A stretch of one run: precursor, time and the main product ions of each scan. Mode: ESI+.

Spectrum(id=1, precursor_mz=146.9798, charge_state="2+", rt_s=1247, peakList={58.067: 3208, 59.177: 3342, 60.578: 3293, 60.706: 3740, 62.207: 3928, 62.752: 3342, 63.047: 3083, 63.390: 3051, 63.671: 4702, 64.928: 9999, 69.034: 7709, 78.356: 6240, 84.667: 3901, 84.672: 3222, 95.929: 3740, 100.643: 4716, 115.535: 3523, 123.964: 9647})

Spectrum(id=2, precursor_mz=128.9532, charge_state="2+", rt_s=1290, peakList={57.223: 2544, 58.555: 2400, 62.206: 3257, 62.568: 5170, 62.982: 3300, 63.672: 2680, 63.810: 2356, 65.234: 2934, 69.892: 3889, 78.327: 2893, 78.355: 3388, 78.359: 3598, 83.371: 2946, 84.672: 4165, 88.458: 3774, 100.648: 4206, 128.954: 9999, 133.996: 2900})

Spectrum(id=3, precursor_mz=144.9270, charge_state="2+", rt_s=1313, peakList={59.617: 1171, 61.230: 2705, 62.205: 2189, 62.704: 1306, 62.930: 9999, 63.810: 1582, 63.952: 1355, 69.867: 1282, 78.355: 1667, 82.746: 1188, 84.666: 1503, 84.671: 1256, 88.401: 1335, 88.456: 1672, 100.643: 1567, 102.156: 1146, 121.966: 9701, 133.992: 1334})

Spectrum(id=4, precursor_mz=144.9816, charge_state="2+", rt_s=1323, peakList={56.052: 1445, 57.224: 1605, 58.067: 1437, 62.084: 1437, 62.206: 2610, 62.703: 1463, 62.707: 1401, 62.930: 8163, 69.166: 1476, 69.891: 2688, 78.353: 2040, 78.357: 1719, 88.455: 2014, 100.639: 1433, 115.533: 1440, 121.966: 9999, 133.995: 1498, 157.252: 1647})

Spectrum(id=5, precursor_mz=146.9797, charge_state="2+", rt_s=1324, peakList={57.582: 2954, 60.318: 3281, 60.447: 3225, 61.493: 3156, 62.297: 3476, 62.704: 3662, 63.530: 3271, 64.928: 9999, 69.034: 2964, 69.893: 4873, 74.346: 3020, 74.876: 3222, 78.359: 5966, 84.668: 3996, 87.267: 3034, 100.645: 3391, 123.964: 6762, 133.997: 3718})

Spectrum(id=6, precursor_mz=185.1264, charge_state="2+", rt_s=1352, peakList={60.190: 744, 61.231: 619, 62.209: 833, 62.298: 697, 62.567: 909, 62.729: 651, 64.051: 5331, 69.891: 829, 75.076: 9999, 84.674: 1086, 87.717: 650, 97.499: 682, 100.646: 641, 105.646: 628, 117.509: 628, 122.084: 2196, 167.102: 862, 185.127: 4931})

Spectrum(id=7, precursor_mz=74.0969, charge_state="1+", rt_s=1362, peakList={56.750: 239, 59.427: 281, 60.447: 288, 61.098: 260, 61.894: 372, 62.210: 329, 62.297: 372, 62.568: 316, 67.463: 286, 68.386: 240, 69.806: 292, 69.893: 431, 71.438: 223, 74.097: 9999})

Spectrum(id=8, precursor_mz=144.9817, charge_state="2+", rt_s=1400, peakList={50.216: 1877, 60.967: 1422, 61.229: 2160, 61.626: 2330, 62.210: 2412, 62.930: 9745, 65.236: 1726, 65.525: 1950, 66.855: 1592, 78.325: 1516, 78.356: 3762, 78.361: 1918, 84.672: 1932, 88.458: 2929, 100.648: 1865, 121.966: 9999, 140.831: 1516, 157.260: 1794})

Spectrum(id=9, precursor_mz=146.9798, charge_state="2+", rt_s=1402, peakList={58.309: 4326, 61.625: 3925, 62.206: 5151, 62.365: 4587, 62.964: 3711, 63.392: 5063, 64.516: 4804, 64.928: 9999, 69.034: 7309, 69.894: 4941, 78.325: 4877, 78.358: 4782, 88.459: 3784, 100.647: 4377, 115.538: 4863, 123.964: 8861, 155.448: 4416, 157.257: 5380})

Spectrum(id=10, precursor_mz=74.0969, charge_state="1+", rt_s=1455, peakList={59.051: 244, 59.934: 265, 60.190: 256, 60.448: 227, 61.759: 249, 62.081: 203, 62.208: 387, 62.705: 192, 62.730: 187, 64.802: 243, 65.526: 256, 69.893: 280, 69.918: 205, 74.097: 9999})

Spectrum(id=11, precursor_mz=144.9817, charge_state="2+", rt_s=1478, peakList={50.270: 1470, 57.464: 1983, 62.207: 2844, 62.930: 9999, 63.810: 2370, 69.891: 1677, 78.358: 3615, 84.639: 1902, 84.669: 2127, 88.456: 1848, 121.966: 9110, 133.995: 2243, 135.548: 1351, 135.649: 1481, 158.515: 1463})

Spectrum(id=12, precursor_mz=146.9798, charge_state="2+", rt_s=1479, peakList={59.217: 3833, 59.679: 3940, 62.086: 5019, 62.208: 4306, 62.297: 4904, 62.365: 4096, 62.705: 5288, 64.928: 9999, 69.034: 9491, 69.893: 5068, 78.325: 4274, 78.356: 6928, 84.676: 6489, 87.268: 4221, 88.455: 5746, 115.536: 6679, 123.964: 6498, 157.261: 4614})

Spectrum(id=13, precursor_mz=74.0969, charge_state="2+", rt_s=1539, peakList={54.033: 264, 54.252: 239, 60.318: 254, 61.176: 203, 61.230: 401, 62.085: 266, 62.208: 250, 62.211: 266, 62.705: 236, 63.811: 343, 69.893: 250, 74.097: 9999, 78.358: 472, 78.390: 277, 84.675: 309, 86.159: 204, 88.459: 326, 92.657: 221})

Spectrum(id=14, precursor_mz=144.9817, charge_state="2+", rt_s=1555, peakList={60.836: 3125, 60.968: 2827, 61.229: 2883, 62.085: 2314, 62.207: 3703, 62.297: 2678, 62.704: 2602, 62.707: 2311, 62.840: 2428, 62.930: 9730, 64.233: 2795, 78.356: 3269, 84.672: 3261, 88.458: 2534, 100.641: 2768, 100.649: 2502, 121.966: 9999, 133.147: 2524})

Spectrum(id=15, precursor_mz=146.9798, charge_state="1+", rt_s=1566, peakList={64.928: 6601, 69.034: 8173, 69.891: 5605, 123.964: 9999, 133.995: 6630})

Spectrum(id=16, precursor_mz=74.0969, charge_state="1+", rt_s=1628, peakList={53.140: 193, 57.824: 236, 58.068: 222, 58.802: 224, 61.098: 228, 61.230: 259, 61.493: 342, 62.085: 250, 62.208: 494, 62.432: 382, 62.706: 376, 63.114: 305, 63.810: 252, 64.092: 350, 64.520: 209, 65.819: 241, 69.967: 234, 74.097: 9999})

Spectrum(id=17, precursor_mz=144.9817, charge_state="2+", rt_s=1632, peakList={51.266: 1891, 55.039: 2018, 62.208: 3393, 62.704: 2607, 62.930: 9999, 63.951: 3264, 64.092: 2802, 66.707: 2398, 69.967: 2373, 73.126: 2252, 78.327: 2355, 78.359: 4296, 80.318: 2422, 84.671: 3676, 88.459: 3008, 121.966: 8583, 157.260: 2152})

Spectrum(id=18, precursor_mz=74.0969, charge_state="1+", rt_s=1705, peakList={51.267: 180, 57.226: 165, 57.823: 208, 60.317: 241, 60.705: 229, 61.156: 177, 61.761: 174, 62.163: 216, 62.207: 274, 62.728: 277, 63.046: 205, 63.531: 200, 67.613: 213, 69.891: 301, 74.097: 9999})

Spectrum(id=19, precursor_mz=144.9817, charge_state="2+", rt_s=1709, peakList={57.823: 2610, 58.555: 2436, 59.934: 2091, 60.706: 3547, 62.163: 2185, 62.567: 2217, 62.930: 9999, 67.662: 2452, 69.865: 2062, 69.890: 2956, 78.357: 3510, 83.791: 3232, 85.938: 2126, 88.456: 2944, 91.688: 2408, 100.647: 2457, 121.966: 8622, 157.258: 2093})

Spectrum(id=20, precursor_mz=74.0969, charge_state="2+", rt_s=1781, peakList={57.824: 305, 58.803: 220, 59.176: 186, 61.893: 242, 62.163: 305, 62.208: 380, 62.978: 204, 63.253: 230, 63.809: 306, 64.233: 188, 67.007: 226, 67.614: 192, 69.891: 256, 74.097: 9999, 78.357: 408, 84.639: 200, 84.671: 306, 88.454: 185})

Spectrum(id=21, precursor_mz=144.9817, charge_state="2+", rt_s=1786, peakList={60.190: 2290, 60.317: 3027, 61.892: 3291, 62.161: 2458, 62.209: 3525, 62.773: 2715, 62.930: 9999, 62.979: 2690, 63.810: 3291, 74.521: 2202, 78.356: 5395, 81.116: 2370, 83.369: 2641, 84.672: 5185, 108.179: 2536, 115.531: 2622, 121.966: 9696, 133.990: 2761})

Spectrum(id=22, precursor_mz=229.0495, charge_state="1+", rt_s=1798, peakList={60.966: 2951, 62.086: 2668, 62.978: 2472, 69.893: 2157, 87.000: 2159, 91.889: 2768, 133.995: 3725, 213.804: 9999})

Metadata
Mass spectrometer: Thermo Q Exactive Orbitrap
Preparation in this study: Retinas extracted in 80% methanol with isotope-labelled amino acid standards, bead homogenized, dried, reconstituted in water. Z-HILIC/pHILIC column, pH 9 gradient, Q Exactive Orbitrap with polarity switching.
Run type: standard
Material: internal standard mix
Sample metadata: chromatography: HILIC; SeQuant ZIC-pHILIC (150 x 2.1mm, 5um); sample source: Internal Std
Study: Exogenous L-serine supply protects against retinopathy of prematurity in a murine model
